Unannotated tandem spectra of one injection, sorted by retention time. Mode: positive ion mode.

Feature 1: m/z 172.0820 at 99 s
mz,intensity
172.081,52
155.073,39
154.069,199
143.077,21
131.071,71
130.069,999
129.059,63
128.054,483
127.903,25
127.060,37
115.055,29
104.058,24
103.058,221
102.050,62
101.042,88
91.060,29
89.041,23
77.042,91

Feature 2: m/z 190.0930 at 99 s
mz,intensity
172.080,49
154.072,159
146.065,101
144.085,43
143.078,47
131.072,99
130.069,999
129.059,72
128.053,462
127.056,62
118.069,22
117.058,28
115.056,43
107.056,24
104.054,34
103.058,180
102.049,29
101.043,63
92.055,22
91.055,27
77.041,128

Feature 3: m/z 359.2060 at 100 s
mz,intensity
359.202,993
313.197,41
268.148,24
246.135,25
245.134,218
212.151,90
212.080,38
211.148,999
199.128,40
197.109,22
194.072,42
167.087,24
165.142,30
153.070,78
131.051,58
123.095,21
109.079,31
103.058,57

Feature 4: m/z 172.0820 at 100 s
mz,intensity
172.081,40
154.068,153
146.064,30
131.069,61
130.069,999
129.058,77
128.054,523
127.060,76
116.057,53
115.057,30
103.058,226
102.053,56
101.040,60
91.059,42
80.975,31
77.044,118
75.026,26

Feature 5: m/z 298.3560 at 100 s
mz,intensity
298.354,999
242.083,35
187.236,126
186.225,323
186.092,44
184.218,55
178.125,35
167.086,48
159.207,49
158.194,548
152.060,34
149.113,34
145.112,49
142.074,39
136.077,54
128.065,51
121.073,45
117.065,58
115.053,70
105.072,51
96.084,41
94.068,46

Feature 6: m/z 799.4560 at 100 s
mz,intensity
799.451,360
661.368,130
601.313,138
595.327,348
557.776,205
548.757,121
482.244,119
474.399,118
417.168,151
416.162,706
414.160,178
398.292,145
269.279,126
185.135,999
140.110,918
139.129,199
136.080,579
115.092,152
102.059,832
86.102,179
84.046,441
70.069,159

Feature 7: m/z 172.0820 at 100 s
mz,intensity
156.087,28
155.073,23
154.069,217
146.065,22
141.075,35
131.074,109
130.068,999
129.062,67
128.052,543
127.059,57
126.054,36
117.060,27
115.060,34
105.089,21
104.067,27
103.058,207
102.048,25
101.044,86
91.053,23
80.977,33
78.044,54
77.041,65

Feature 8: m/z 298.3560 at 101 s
mz,intensity
298.354,999
186.225,490
184.208,35
184.117,63
182.924,29
158.193,377
156.182,35
156.142,35
156.082,32
155.084,37
154.129,34
151.082,45
147.094,35
145.068,40
134.106,34
132.080,54
124.078,48
117.072,34
117.001,32
107.052,37
91.058,122
58.072,35

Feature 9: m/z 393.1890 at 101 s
mz,intensity
393.189,600
302.136,42
258.140,72
257.134,36
246.139,136
245.134,999
199.126,101
197.115,48
153.070,110
147.048,47
131.053,132
130.067,39
110.087,89
109.080,112
107.052,212
105.073,50
104.061,54
103.058,745
97.079,542
95.063,79
79.057,102
77.041,78

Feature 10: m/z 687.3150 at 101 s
mz,intensity
687.310,900
521.172,204
426.237,46
425.240,187
425.215,54
410.259,57
409.243,368
408.239,202
407.227,999
328.157,44
313.184,127
304.081,64
303.077,648
301.060,139
244.109,43
243.104,67
241.085,78
229.162,49
224.115,44
217.126,56
201.110,44
179.055,44

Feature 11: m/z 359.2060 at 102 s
mz,intensity
359.204,999
268.147,41
245.133,230
212.152,113
211.149,956
168.085,36
167.083,37
165.143,80
156.081,63
154.079,32
153.070,107
131.053,103
110.086,54
109.080,139
107.052,184
105.074,38
104.061,32
103.057,531
97.079,613
95.062,38
79.057,77
77.043,49

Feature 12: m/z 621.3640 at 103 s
mz,intensity
621.367,221
603.372,128
455.150,86
441.264,97
399.245,162
398.235,999
397.252,94
368.224,69
325.143,100
306.175,105
296.247,80
289.170,141
262.101,310
239.209,83
236.154,71
222.118,141
201.129,72
154.125,115
152.065,266
136.075,102
111.032,75
70.066,93

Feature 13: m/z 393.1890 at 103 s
mz,intensity
393.189,747
347.184,28
302.136,34
246.139,147
245.134,999
199.127,63
154.077,39
153.070,105
149.061,21
131.053,143
125.076,23
110.089,55
109.081,66
107.053,200
105.072,54
104.060,26
103.058,632
97.079,423
95.062,38
91.056,41
79.057,88
77.041,89

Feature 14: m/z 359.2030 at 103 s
mz,intensity
359.204,999
313.200,60
246.138,55
245.135,207
212.154,82
212.077,47
211.150,744
197.113,50
168.085,50
167.084,74
165.144,70
153.070,87
131.051,140
123.094,63
110.084,45
109.080,131
107.052,88
104.063,53
103.057,469
97.081,521
79.057,202
77.041,63

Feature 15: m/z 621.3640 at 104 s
mz,intensity
531.265,206
529.308,142
512.276,117
442.261,110
398.240,999
381.211,105
380.235,86
378.245,103
308.164,84
306.173,111
290.182,147
275.142,83
267.016,94
254.169,110
235.127,88
229.161,206
181.105,116
156.135,111
132.045,83
110.075,86
98.064,83
86.098,84

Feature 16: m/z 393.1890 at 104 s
mz,intensity
393.187,655
302.128,37
246.136,136
245.133,999
199.129,72
154.076,31
153.072,129
150.919,27
148.053,20
147.051,22
131.054,70
125.075,23
109.077,40
103.060,46

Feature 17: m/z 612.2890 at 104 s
mz,intensity
569.231,35
427.187,29
408.267,38
408.231,165
407.228,999
363.200,66
241.090,42
228.055,627
210.037,30
200.130,78
187.089,52
156.142,34
153.058,35
137.068,30
134.068,37
131.090,80
131.073,35
128.032,68
123.012,43
122.057,53
120.079,30
112.053,32

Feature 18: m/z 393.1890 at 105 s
mz,intensity
393.189,676
258.140,38
247.925,35
246.142,116
245.135,999
229.922,126
199.126,53
171.943,42
155.079,41
153.070,119
136.066,33
131.051,196
110.087,77
109.081,111
107.053,235
105.070,49
104.062,30
103.058,564
97.079,458
91.056,30
79.058,88
77.041,46

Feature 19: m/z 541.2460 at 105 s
mz,intensity
529.216,46
425.231,117
424.228,166
423.797,64
423.224,999
407.222,70
395.179,51
379.200,73
355.140,60
326.161,50
257.098,44
241.146,52
237.996,66
229.083,43
218.133,60
207.187,94
191.125,56
181.067,51
168.071,62
156.133,46
91.058,74
86.094,50

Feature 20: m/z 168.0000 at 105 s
mz,intensity
167.998,286
153.070,28
152.068,58
151.053,22
136.025,364
135.017,999
134.009,64
125.016,43
124.025,207
115.057,68
110.020,132
109.014,278
108.007,147
106.998,50
97.019,46
92.985,24
92.054,84
91.052,26
91.045,69
81.988,23
80.054,138
77.042,227

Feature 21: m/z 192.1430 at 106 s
mz,intensity
190.079,152
168.000,280
165.983,832
152.063,107
151.061,132
138.972,117
137.074,112
136.025,270
135.021,232
122.009,467
117.063,128
111.909,140
108.005,375
107.053,244
105.074,999
103.059,495
102.038,153
94.065,112
89.037,132
80.049,108
79.056,230
77.042,382

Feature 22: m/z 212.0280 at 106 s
mz,intensity
194.016,56
169.995,55
168.998,69
167.998,999
166.986,21
165.982,227
160.025,21
138.972,22
137.029,34
136.025,380
135.018,791
134.007,24
124.025,178
122.010,60
110.021,82
109.014,225
108.006,107
102.037,24
92.053,89
77.042,22

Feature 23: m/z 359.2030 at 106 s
mz,intensity
359.202,944
257.142,108
246.141,83
245.137,398
212.152,75
211.150,999
185.132,95
166.142,74
165.141,100
153.072,106
131.054,66
120.085,142
109.078,225
107.054,249
104.062,128
103.058,409
97.080,667
95.065,119
91.059,94
79.059,196
79.053,71
70.069,68

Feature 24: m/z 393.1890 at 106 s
mz,intensity
393.189,680
247.930,121
246.138,99
245.134,999
229.921,483
199.127,54
172.000,80
171.944,220
165.977,45
155.072,51
153.070,81
150.920,73
132.909,42
131.053,164
110.084,64
109.080,177
107.053,243
103.057,584
98.082,43
97.080,338
79.056,153
77.041,83

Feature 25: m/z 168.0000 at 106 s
mz,intensity
167.996,249
166.074,27
137.021,75
136.025,299
135.017,999
134.009,124
128.061,27
127.056,51
126.050,41
125.024,67
124.026,288
115.058,27
110.026,63
110.015,75
109.015,325
108.008,190
106.996,60
92.052,97
91.049,54
90.039,118
80.052,75
77.042,178

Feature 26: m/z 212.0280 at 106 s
mz,intensity
194.018,32
169.990,31
169.000,86
167.998,999
166.988,23
165.983,224
137.029,20
136.026,357
135.018,788
134.011,21
128.064,20
125.029,23
124.025,202
122.010,53
110.020,72
109.013,208
108.007,113
102.037,22
92.053,74
80.054,32

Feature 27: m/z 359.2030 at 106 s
mz,intensity
359.205,941
245.124,66
212.147,157
211.150,999
210.893,68
199.129,78
166.134,75
159.110,60
154.078,67
153.072,201
149.043,60
131.053,125
120.085,190
110.100,86
109.080,180
107.051,230
103.058,611
97.081,627
91.057,85
86.065,82
79.057,104
71.060,82

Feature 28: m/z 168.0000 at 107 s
mz,intensity
167.998,155
139.062,21
137.022,39
136.024,320
135.017,999
134.008,48
128.069,22
127.058,41
124.026,95
110.022,32
110.011,24
109.013,219
108.005,200
97.012,42
91.054,24
90.038,48
81.991,26
80.053,25

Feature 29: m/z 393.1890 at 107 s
mz,intensity
393.189,513
302.131,79
247.933,175
246.137,167
245.135,860
229.921,999
199.128,75
172.002,141
171.944,387
166.997,54
165.977,98
153.071,99
150.921,75
132.910,59
131.054,81
110.087,81
109.080,65
107.052,155
103.058,707
97.079,341
95.064,68
79.058,121

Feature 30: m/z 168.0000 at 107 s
mz,intensity
168.000,211
152.067,36
137.027,31
137.011,35
136.025,391
135.018,999
134.010,110
128.063,80
127.060,30
124.027,154
115.060,31
110.017,88
109.013,392
108.004,287
107.001,31
92.986,38
92.054,87
90.040,113
80.055,96
77.042,139
68.987,30
65.043,30

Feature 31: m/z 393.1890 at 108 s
mz,intensity
393.192,776
247.931,123
246.137,137
245.135,834
229.923,999
199.129,127
180.086,76
172.003,173
171.943,330
165.977,68
153.070,195
150.921,74
131.053,141
117.074,87
115.059,79
109.080,106
107.054,211
103.058,654
97.079,500
91.060,93
79.057,96
77.038,80

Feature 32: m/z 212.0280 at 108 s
mz,intensity
200.068,32
194.014,96
169.996,86
169.004,78
168.062,26
167.998,999
166.988,34
165.982,304
140.985,32
136.026,510
135.018,623
124.025,169
122.011,111
115.060,39
110.022,99
109.016,235
109.006,49
108.006,134
102.036,37
92.052,186
80.051,56
77.046,34

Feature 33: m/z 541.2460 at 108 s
mz,intensity
456.252,23
426.244,84
425.238,381
424.230,212
423.222,999
407.221,55
405.211,48
395.171,34
389.215,20
379.201,46
282.177,22
259.098,85
242.030,30
237.097,21
217.126,29
215.070,25
191.104,23
190.076,24
168.180,22
161.098,29
131.090,29

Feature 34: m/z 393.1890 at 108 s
mz,intensity
393.188,672
302.130,77
247.938,99
246.139,107
245.135,975
229.922,544
228.911,112
197.117,90
172.000,202
171.945,215
153.069,122
147.049,109
143.091,74
132.907,89
131.053,213
110.085,179
109.081,148
107.055,253
103.057,999
97.079,552
91.056,106
79.059,108

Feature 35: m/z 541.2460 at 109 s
mz,intensity
468.737,30
426.258,37
425.242,417
424.231,204
423.225,999
407.231,42
405.206,38
379.198,50
309.979,28
288.208,32
259.103,31
250.177,33
235.121,27
233.120,29
217.108,26
173.129,31
145.107,27
117.069,28
107.054,31
105.072,69
103.051,38
91.054,67

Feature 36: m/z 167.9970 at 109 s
mz,intensity
156.085,86
153.067,160
151.063,102
141.048,88
140.992,108
139.061,310
139.042,86
136.026,296
135.018,999
128.065,107
128.052,176
124.023,108
117.060,86
115.057,179
109.013,325
108.009,513
92.056,240
91.059,142
90.040,156
80.059,158
77.046,75
72.937,133

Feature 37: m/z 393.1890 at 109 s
mz,intensity
393.188,628
246.138,103
245.132,886
229.922,443
199.122,100
178.088,122
172.005,202
171.947,107
169.079,118
165.969,97
153.071,203
132.908,117
130.071,82
115.060,101
109.079,134
107.053,361
103.057,999
98.062,81
97.079,433
91.058,81
79.057,96
77.042,100

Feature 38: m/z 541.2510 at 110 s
mz,intensity
426.240,47
425.236,241
424.226,166
423.222,999
407.232,22
405.206,24
379.230,23
379.185,27
366.358,25
328.137,23
298.103,28
277.131,30
233.114,32
217.130,25
209.117,22
145.107,34
131.092,67
129.072,35
121.063,33

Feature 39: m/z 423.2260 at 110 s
mz,intensity
407.247,165
404.228,181
319.020,148
306.140,122
301.232,139
275.124,125
263.179,224
249.134,135
236.106,132
224.137,102
220.120,99
198.134,999
166.121,188
166.090,158
154.129,224
148.115,231
136.082,139
123.057,165
123.047,99
117.069,142
111.064,280
72.087,135

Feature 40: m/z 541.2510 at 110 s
mz,intensity
425.244,114
424.263,35
424.227,180
423.223,999
405.211,32
379.195,29
292.154,28
277.226,26
215.081,30
167.087,26
163.089,28
159.083,32
157.104,53
156.144,37
155.085,64
151.120,37
136.071,54
131.096,33
121.069,44
117.073,54
110.011,24
91.057,68

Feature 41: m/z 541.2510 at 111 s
mz,intensity
428.207,35
425.229,86
424.228,137
423.224,999
405.212,88
405.193,43
379.222,59
257.093,32
229.093,37
208.089,37
200.073,68
181.108,35
155.085,61
145.104,36
136.072,46
133.068,50
132.097,68
131.088,117
107.085,77
105.074,52
93.073,45
91.056,89

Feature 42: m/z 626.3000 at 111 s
mz,intensity
598.377,24
569.311,48
409.264,30
408.229,195
407.228,999
397.118,29
389.214,24
363.199,78
299.124,27
263.151,33
256.245,36
242.070,670
241.095,44
229.164,49
217.126,30
165.105,26
142.059,41
141.021,61
135.095,40
117.076,27
93.073,36
70.069,37

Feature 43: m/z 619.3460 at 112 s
mz,intensity
619.339,225
459.940,47
423.237,61
408.215,44
399.242,51
398.235,113
387.231,49
368.223,115
340.233,46
330.155,47
329.156,224
328.158,540
326.147,74
315.188,117
314.179,999
303.189,49
224.973,52
219.077,88
210.115,44
204.107,103
184.125,47
132.055,43

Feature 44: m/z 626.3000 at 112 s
mz,intensity
542.243,66
408.230,152
407.227,999
390.211,37
371.232,38
243.072,39
242.073,539
241.084,61
234.140,56
233.088,55
226.133,28
217.134,33
217.124,28
214.151,32
214.090,34
213.101,32
207.042,28
184.000,37
150.058,29
142.051,190
141.023,33
140.115,35

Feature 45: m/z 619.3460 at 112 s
mz,intensity
619.346,423
592.058,110
536.250,103
531.258,95
506.319,113
399.236,131
398.239,333
396.219,163
328.162,688
328.142,197
315.186,205
314.177,999
306.171,158
286.193,111
258.151,126
205.114,143
204.107,280
186.129,217
181.138,89
172.079,127
165.160,87
116.074,103

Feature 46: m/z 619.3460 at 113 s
mz,intensity
619.350,172
576.370,54
522.314,53
507.293,61
465.238,83
458.284,71
456.247,90
445.395,61
439.230,61
398.242,177
397.210,49
396.224,156
363.208,66
329.161,112
328.164,264
315.180,228
314.178,999
274.180,51
244.102,59
142.116,63
136.067,48
111.030,104

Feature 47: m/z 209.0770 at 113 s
mz,intensity
195.082,244
194.078,219
183.097,145
182.069,95
180.075,175
169.080,249
168.076,154
167.994,122
165.073,111
154.072,146
143.064,180
142.069,332
141.062,132
130.069,99
128.056,260
127.058,98
117.058,176
116.054,186
115.057,999
95.008,170
89.044,131
78.989,155

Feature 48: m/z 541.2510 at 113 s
mz,intensity
449.842,142
425.230,87
424.233,190
423.222,999
405.217,81
379.212,66
297.231,87
286.178,87
273.069,91
229.161,234
214.097,155
200.078,160
171.083,66
165.131,81
164.115,77
164.071,67
155.088,79
154.085,130
136.078,208
128.109,100
120.089,90
70.069,121

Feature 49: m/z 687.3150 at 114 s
mz,intensity
687.313,999
569.287,61
521.174,297
425.233,57
410.248,73
409.247,254
408.225,88
407.228,313
406.222,54
321.089,102
313.185,170
303.172,59
303.074,181
269.074,90
243.117,70
211.142,108
168.048,65
141.021,68
99.049,56
96.025,62
77.041,59
70.073,54

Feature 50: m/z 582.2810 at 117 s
mz,intensity
433.228,51
408.233,240
407.228,999
363.197,90
261.141,35
259.161,47
241.090,84
218.136,56
213.088,143
209.105,53
200.057,34
198.042,459
182.122,113
181.105,46
164.117,57
146.063,37
145.105,110
143.088,41
131.091,46
129.067,34
117.074,92
91.061,38

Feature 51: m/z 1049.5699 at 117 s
mz,intensity
1032.545,114
1014.516,193
997.513,118
868.489,101
772.421,110
737.429,127
570.282,121
469.351,135
451.340,97
449.184,94
424.327,172
392.168,97
368.300,170
355.311,104
320.131,122
313.294,322
278.118,244
233.100,104
212.242,999
202.088,165
199.074,149
136.079,194

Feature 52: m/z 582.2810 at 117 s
mz,intensity
408.228,155
407.227,999
389.217,41
364.208,26
363.201,80
275.104,35
241.092,72
227.123,50
217.126,39
213.089,55
198.043,222
182.119,61
174.089,22
171.119,29
155.084,23
148.069,27
145.108,33
129.072,28
119.087,24
117.076,25
98.029,28
92.058,25

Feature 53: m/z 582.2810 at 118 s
mz,intensity
409.230,37
408.231,182
407.227,999
389.218,27
363.195,91
251.177,20
241.086,29
217.129,34
199.047,36
198.041,195
157.106,25
155.091,28

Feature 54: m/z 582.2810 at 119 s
mz,intensity
409.238,42
408.234,189
407.229,999
363.195,65
325.154,24
217.124,56
199.050,32
198.044,258
186.046,22
182.120,36
119.089,23
114.091,25
98.025,32
93.075,27
91.060,33

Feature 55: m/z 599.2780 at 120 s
mz,intensity
453.226,537
414.184,187
413.186,999
395.182,286
395.146,198
364.214,231
357.143,241
356.149,215
355.144,993
267.127,454
245.134,161
242.186,146
230.151,123
227.132,167
227.095,756
187.102,641
169.052,302
136.117,129
129.058,228
120.086,105
111.047,838
101.063,204

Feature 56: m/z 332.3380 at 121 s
mz,intensity
241.275,24
240.273,184
204.104,21
175.064,21
92.061,110
91.058,999

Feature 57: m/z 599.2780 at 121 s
mz,intensity
599.275,370
453.222,540
414.190,234
413.189,999
395.199,169
395.186,148
395.171,151
355.143,656
267.128,202
247.162,138
245.147,184
227.129,146
227.099,510
221.143,183
209.085,301
197.143,130
191.071,133
187.101,409
148.070,125
129.058,131
111.049,672
101.063,155

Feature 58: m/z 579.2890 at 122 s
mz,intensity
579.292,281
571.343,39
433.213,119
432.222,999
384.179,55
383.194,66
382.181,201
336.175,100
335.170,420
289.163,32
238.117,135
235.114,188
192.100,88
189.103,40
188.067,84
170.110,35
159.086,34
145.101,55
138.057,103
128.070,34
109.072,36
108.086,43

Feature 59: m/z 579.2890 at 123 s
mz,intensity
579.295,264
433.248,74
433.225,347
432.220,999
383.188,73
382.173,249
336.176,130
335.163,784
238.108,82
235.112,273
234.123,57
229.157,43
226.148,45
206.116,58
198.226,53
196.951,45
188.070,92
176.113,42
146.074,87
145.067,65
138.056,198
131.089,57

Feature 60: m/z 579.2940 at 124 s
mz,intensity
549.297,57
523.744,62
433.225,148
432.222,999
388.218,127
382.173,353
336.179,76
335.163,701
238.111,161
235.112,394
234.127,64
197.139,91
192.102,226
189.162,55
182.123,122
181.102,75
176.112,62
147.081,56
139.036,51
138.053,278
137.063,57
133.107,74

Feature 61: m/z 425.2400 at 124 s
mz,intensity
408.228,97
386.218,231
379.228,131
312.251,90
258.124,81
252.111,66
247.104,66
243.998,197
231.130,75
224.965,81
217.123,68
185.168,70
184.118,66
178.171,68
168.087,122
163.047,77
154.839,122
137.070,70
136.067,999
121.094,63
104.061,68
86.105,129

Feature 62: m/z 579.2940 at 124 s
mz,intensity
434.220,53
433.231,174
432.221,999
404.219,70
382.182,269
336.167,67
335.168,659
265.792,104
238.110,89
236.147,71
235.112,257
217.100,51
208.117,38
192.100,63
188.072,63
182.126,99
170.081,51
159.124,65
143.085,61
138.058,160
136.117,51
120.081,41

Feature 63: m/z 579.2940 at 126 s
mz,intensity
579.296,284
438.293,31
433.229,98
432.223,999
383.189,46
382.178,155
336.169,152
335.166,523
329.232,82
317.150,39
285.120,41
268.134,71
237.135,51
235.112,224
234.125,73
220.096,40
199.235,30
197.136,36
188.074,136
138.056,241
108.085,34
91.056,33

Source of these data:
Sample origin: Bacillus velezensis and Burkholderia glumae
Mass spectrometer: Xevo G2 Q-Tof
Preparation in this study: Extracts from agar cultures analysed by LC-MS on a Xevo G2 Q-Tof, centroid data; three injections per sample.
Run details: treatment: co-culture with B. glumae; setting: interaction zone
Title: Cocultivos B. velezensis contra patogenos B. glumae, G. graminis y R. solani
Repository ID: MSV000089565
